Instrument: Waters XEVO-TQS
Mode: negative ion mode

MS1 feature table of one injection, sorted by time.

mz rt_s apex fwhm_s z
249.266 469 3.9e6 10 -
279.041 469 3.8e6 12 -
269.436 471 4.0e6 14 -
267.387 471 3.3e6 14 -
156.351 473 6.9e6 10 -
267.707 473 5.2e6 20 -
146.489 473 4.7e6 10 -
182.670 473 4.6e6 53 -
133.297 475 9.7e6 12 -
147.130 475 5.5e6 14 -
250.227 475 5.1e6 27 -
146.553 475 4.9e6 31 -
269.756 475 4.8e6 27 -
339.805 475 4.6e6 12 -
312.081 475 4.1e6 47 -
182.606 475 3.9e6 33 -
137.139 477 9.4e6 18 -
169.543 477 8.3e6 12 -
311.761 477 8.0e6 18 -
213.407 477 5.8e6 16 -
339.997 477 5.6e6 10 -
326.551 477 5.5e6 20 -
247.153 477 5.4e6 37 -
297.674 477 5.4e6 12 -
133.361 477 5.1e6 8 -
257.718 477 4.8e6 20 -
158.400 477 4.7e6 8 -
61.763 477 4.6e6 33 -
324.502 477 4.5e6 12 -
235.115 477 4.3e6 20 -
311.953 477 4.1e6 35 -
155.262 477 3.9e6 18 -
270.077 477 3.8e6 20 -
297.802 477 3.7e6 8 -
327.000 477 3.4e6 27 -
136.819 479 1.2e7 18 -
226.726 479 1.1e7 53 -
224.421 479 1.0e7 71 -
136.627 479 9.3e6 16 -
339.933 479 7.5e6 16 -
339.869 479 6.7e6 16 -
158.336 479 6.1e6 12 -
326.743 479 5.5e6 22 -
311.825 479 5.5e6 16 -
283.331 479 5.3e6 29 -
296.713 479 4.5e6 16 -
326.807 479 4.4e6 24 -
248.562 479 4.3e6 29 -
134.258 479 4.1e6 61 -
282.883 479 4.0e6 35 -
311.889 479 3.9e6 16 -
183.182 479 3.8e6 16 -
221.604 479 3.5e6 29 -
224.933 481 1.2e7 104 -
313.297 481 1.2e7 10 -
223.653 481 1.1e7 8 -
224.037 481 1.0e7 14 -
224.357 481 1.0e7 55 -
224.165 481 9.7e6 14 -
313.489 481 9.3e6 14 -
224.229 481 9.3e6 22 -
223.973 481 8.3e6 22 -
225.318 481 8.2e6 39 -
224.101 481 7.7e6 22 -
313.745 481 6.7e6 12 -
244.976 481 5.4e6 45 -
245.104 481 5.0e6 31 -
221.668 481 3.6e6 55 -
226.278 483 5.1e6 12 -
281.026 485 1.1e7 12 -
281.410 485 9.2e6 8 -
340.446 485 6.1e6 22 -
403.321 487 1.2e7 16 -
402.808 487 1.0e7 16 -
402.744 487 7.1e6 14 -
403.705 487 7.1e6 14 -
267.771 487 4.7e6 31 -
226.342 489 6.0e6 53 -
269.372 491 6.1e6 33 -
246.513 493 7.5e6 55 -
233.130 493 7.2e6 80 -
246.641 493 7.0e6 55 -
244.912 493 6.4e6 57 -
212.959 496 1.2e7 86 -
213.279 496 1.1e7 75 -
169.543 496 1.1e7 8 -
136.691 496 1.1e7 69 -
212.767 496 1.0e7 47 -
476.821 496 1.0e7 10 -
476.629 496 1.0e7 12 -
476.565 496 9.6e6 14 -
474.709 496 9.5e6 10 -
250.162 496 9.1e6 16 -
137.204 496 8.8e6 35 -
178.252 496 8.6e6 12 -
159.617 496 7.4e6 35 -
225.254 496 7.3e6 31 -
249.458 496 7.2e6 47 -
182.798 496 7.2e6 27 -
160.065 496 7.1e6 41 -
244.464 496 5.8e6 29 -
316.819 496 5.4e6 31 -
476.373 498 1.2e7 16 -
476.309 498 1.2e7 14 -
249.650 498 1.2e7 63 -
476.501 498 1.1e7 14 -
249.714 498 1.1e7 73 -
248.306 498 1.0e7 33 -
180.301 498 1.0e7 35 -
250.034 498 9.3e6 31 -
181.389 498 9.2e6 10 -
213.343 498 9.0e6 20 -
159.873 498 8.8e6 33 -
146.681 498 8.6e6 16 -
212.511 498 8.4e6 35 -
316.691 498 6.3e6 33 -
183.118 498 5.3e6 35 -
156.351 500 1.2e7 10 -
225.189 500 1.1e7 31 -
250.098 500 1.1e7 31 -
212.703 500 9.9e6 65 -
158.336 500 9.8e6 8 -
146.553 500 8.7e6 16 -
147.194 500 8.4e6 14 -
160.001 500 7.8e6 20 -
246.769 500 7.5e6 88 -
160.129 500 7.4e6 16 -
159.809 500 7.3e6 37 -
182.990 500 7.3e6 31 -
249.330 500 6.9e6 39 -
246.961 500 6.8e6 53 -
244.784 500 6.7e6 57 -
245.040 500 6.1e6 31 -
159.425 500 6.0e6 18 -
213.023 502 1.2e7 90 -
212.639 502 1.1e7 35 -
213.087 502 1.1e7 90 -
212.575 502 1.0e7 57 -
249.778 502 9.6e6 31 -
61.443 502 9.4e6 10 -
226.534 502 9.1e6 63 -
147.258 502 8.3e6 12 -
249.522 502 8.1e6 24 -
246.833 502 8.1e6 61 -
247.025 502 7.5e6 41 -
246.897 502 7.4e6 51 -
224.549 504 1.2e7 112 -
223.909 504 8.5e6 37 -
223.781 504 8.1e6 18 -
223.845 504 7.8e6 41 -
246.705 506 9.0e6 61 -
225.061 508 1.1e7 96 -
226.982 508 1.0e7 55 -
232.425 508 7.0e6 14 -
247.345 510 1.1e7 94 -
226.790 510 1.1e7 55 -
132.337 510 1.0e7 27 -
226.662 510 9.2e6 49 -
224.677 512 1.2e7 128 -
247.281 512 1.1e7 65 -
249.906 512 1.1e7 63 -
213.215 514 9.6e6 75 -
224.485 516 1.1e7 75 -
232.681 516 1.1e7 31 -
249.842 516 1.0e7 90 -
253.684 516 9.6e6 29 -
137.139 516 8.5e6 10 -
157.312 518 1.2e7 84 -
156.351 518 1.2e7 10 -
181.325 518 1.2e7 10 -
136.883 518 1.1e7 35 -
136.947 518 1.1e7 35 -
159.745 518 1.0e7 33 -
182.862 518 1.0e7 31 -
137.075 518 9.7e6 14 -
253.748 518 8.8e6 59 -
340.894 520 1.2e7 41 -
833.670 520 1.2e7 43 -
225.125 520 1.2e7 35 -
249.586 520 1.0e7 67 -
160.065 520 9.4e6 12 -
845.129 520 9.1e6 37 -
223.909 520 8.7e6 12 -
136.563 520 8.6e6 14 -
213.151 522 1.1e7 88 -
212.831 522 1.1e7 71 -
340.766 522 1.1e7 12 -
845.769 522 1.0e7 51 -
341.022 522 1.0e7 16 -
160.001 522 9.7e6 12 -
226.854 522 9.6e6 135 -
410.235 522 8.6e6 27 -
256.182 524 1.1e7 14 -
159.617 524 1.1e7 16 -
249.970 524 1.0e7 51 -
298.058 524 9.8e6 33 -
253.556 524 9.2e6 29 -
691.293 526 1.2e7 41 -
850.251 526 1.1e7 12 -
845.833 526 1.0e7 35 -
845.193 526 9.7e6 53 -
849.930 526 9.4e6 16 -
691.037 526 9.1e6 31 -
257.782 528 1.1e7 31 -
409.979 530 7.5e6 10 -
845.641 532 1.2e7 49 -
845.321 532 1.1e7 51 -
691.933 532 8.9e6 14 -
393.396 532 8.2e6 8 -
393.140 532 8.2e6 10 -
691.485 534 1.2e7 29 -
691.165 534 9.6e6 41 -
327.256 536 1.1e7 24 -
691.229 536 9.8e6 29 -
246.897 536 8.7e6 33 -
846.217 538 1.1e7 18 -
297.866 538 1.1e7 29 -
181.325 538 1.1e7 10 -
393.268 538 9.6e6 16 -
771.636 538 9.5e6 43 -
410.363 538 8.0e6 14 -
772.469 538 7.5e6 22 -
849.610 540 1.2e7 47 -
310.480 540 1.1e7 20 -
691.997 540 1.1e7 29 -
225.125 540 1.1e7 31 -
159.681 540 1.1e7 20 -
692.125 540 1.0e7 37 -
253.812 540 1.0e7 27 -
850.187 540 1.0e7 24 -
850.315 540 9.7e6 37 -
833.798 540 9.6e6 22 -
849.866 540 9.3e6 37 -
212.767 540 9.3e6 33 -
850.122 540 9.1e6 27 -
849.995 540 8.9e6 20 -
772.405 540 8.8e6 24 -
253.492 540 8.6e6 22 -
147.258 542 1.2e7 14 -
256.117 542 1.2e7 45 -
848.074 542 1.2e7 47 -
771.508 542 1.2e7 41 -
147.194 542 1.2e7 33 -
327.128 542 1.1e7 37 -
692.189 542 1.1e7 29 -
159.553 542 1.0e7 20 -
771.188 542 1.0e7 33 -
297.930 542 1.0e7 37 -
246.769 542 1.0e7 39 -
772.341 542 9.9e6 35 -
771.828 542 9.8e6 41 -
692.317 542 9.6e6 24 -
61.315 542 9.3e6 8 -
772.213 542 9.1e6 33 -
833.926 542 8.9e6 22 -
224.357 542 8.2e6 29 -
846.025 542 8.0e6 18 -
379.054 542 7.8e6 18 -
847.242 542 7.4e6 16 -
379.247 542 7.2e6 20 -
327.320 544 1.2e7 37 -
771.380 544 1.2e7 22 -
297.994 544 1.2e7 22 -
691.613 544 1.2e7 41 -
846.409 544 1.1e7 35 -
146.745 544 1.1e7 65 -
691.677 544 1.1e7 33 -
327.576 544 1.0e7 14 -
341.022 544 1.0e7 12 -
771.572 544 1.0e7 49 -
393.204 544 9.7e6 24 -
846.345 544 9.5e6 14 -
833.734 544 9.1e6 16 -
341.150 544 8.5e6 12 -
772.084 544 8.3e6 27 -
226.790 544 8.2e6 20 -
225.189 544 7.9e6 29 -
771.444 547 1.2e7 47 -
691.357 547 1.2e7 41 -
224.101 547 1.1e7 24 -
849.802 547 1.1e7 37 -
850.059 547 1.1e7 12 -
772.277 547 1.0e7 14 -
253.620 547 9.9e6 10 -
691.741 547 9.6e6 27 -
771.892 547 9.5e6 20 -
692.253 547 9.4e6 27 -
846.281 547 9.4e6 31 -
846.473 547 9.3e6 24 -
692.445 547 9.2e6 18 -
845.897 547 8.9e6 29 -
691.869 547 8.6e6 16 -
378.926 547 8.2e6 16 -
692.381 547 7.9e6 10 -
691.101 549 1.1e7 24 -
691.421 549 1.1e7 27 -
692.061 549 1.0e7 37 -
771.764 549 1.0e7 33 -
771.252 549 9.0e6 37 -
771.316 551 1.2e7 47 -
223.589 551 1.1e7 45 -
691.549 551 1.1e7 41 -
771.700 551 8.0e6 12 -
223.461 553 1.2e7 20 -
223.525 553 1.1e7 39 -
225.510 553 9.0e6 8 -
221.604 553 8.5e6 16 -
221.924 553 7.9e6 14 -
221.347 553 7.8e6 12 -
221.988 553 7.8e6 10 -
223.653 555 1.2e7 37 -
223.909 555 1.2e7 22 -
246.641 555 1.1e7 12 -
221.796 555 1.1e7 12 -
221.732 555 1.1e7 10 -
246.513 555 1.0e7 14 -
248.882 555 1.0e7 8 -
248.946 555 9.8e6 8 -
224.421 555 9.8e6 16 -
246.449 555 9.1e6 8 -
221.668 555 9.1e6 10 -
224.229 555 9.1e6 16 -
226.534 555 9.1e6 14 -
225.702 555 8.8e6 8 -
246.961 555 8.5e6 12 -
221.411 555 8.3e6 10 -
212.895 555 7.8e6 10 -
248.754 555 7.7e6 6 -
225.830 555 7.6e6 16 -
249.074 555 7.5e6 6 -
244.784 555 7.2e6 10 -
248.562 555 7.0e6 6 -
225.894 555 6.9e6 10 -
222.052 555 6.1e6 10 -
226.086 555 5.9e6 8 -
223.781 557 1.1e7 43 -
246.833 557 1.1e7 20 -
246.705 557 9.4e6 37 -
246.577 557 8.7e6 10 -
247.025 557 8.5e6 10 -
244.656 557 8.2e6 10 -
226.726 557 7.9e6 14 -
247.089 557 7.9e6 12 -
227.110 557 7.4e6 12 -
227.046 557 7.2e6 14 -
244.912 557 7.2e6 14 -
221.860 557 7.2e6 14 -
244.720 557 6.9e6 10 -
244.528 557 6.7e6 10 -
225.254 557 5.6e6 14 -
226.342 557 5.4e6 8 -
227.239 557 5.1e6 10 -
247.153 559 7.4e6 14 -
226.918 559 6.8e6 14 -
226.598 559 6.8e6 12 -
227.175 559 6.2e6 8 -
156.351 559 6.0e6 10 -
158.336 559 5.6e6 14 -
179.340 559 5.5e6 10 -
247.217 559 5.2e6 10 -
159.873 559 5.0e6 8 -
160.193 559 3.9e6 10 -
255.029 559 2.9e6 10 -
132.337 561 1.2e7 18 -
137.011 561 1.2e7 39 -
136.627 561 1.2e7 18 -
136.755 561 1.1e7 80 -
136.499 561 1.1e7 14 -
135.346 561 9.8e6 14 -
134.322 561 9.4e6 22 -
133.361 561 6.4e6 16 -
160.001 561 5.5e6 14 -
132.273 561 5.4e6 14 -
134.258 561 5.2e6 8 -
257.846 561 3.8e6 14 -
159.937 561 3.7e6 12 -
254.132 561 3.7e6 10 -
237.164 561 2.9e6 20 -
234.923 563 1.2e7 18 -
234.859 563 1.2e7 14 -
232.361 563 1.2e7 16 -
234.602 563 1.1e7 16 -
234.987 563 1.0e7 14 -
234.474 563 1.0e7 14 -
230.888 563 9.4e6 16 -
235.115 563 9.3e6 14 -
234.410 563 8.9e6 14 -
235.179 563 8.4e6 12 -
230.953 563 8.1e6 12 -
234.346 563 7.5e6 20 -
230.440 563 7.2e6 14 -
230.376 563 7.2e6 14 -
235.243 563 7.1e6 10 -
137.268 563 6.9e6 10 -
230.696 563 6.5e6 20 -
231.145 563 6.4e6 12 -
236.651 563 5.3e6 8 -
236.844 563 5.2e6 8 -
234.282 563 4.9e6 20 -
231.209 563 4.6e6 14 -
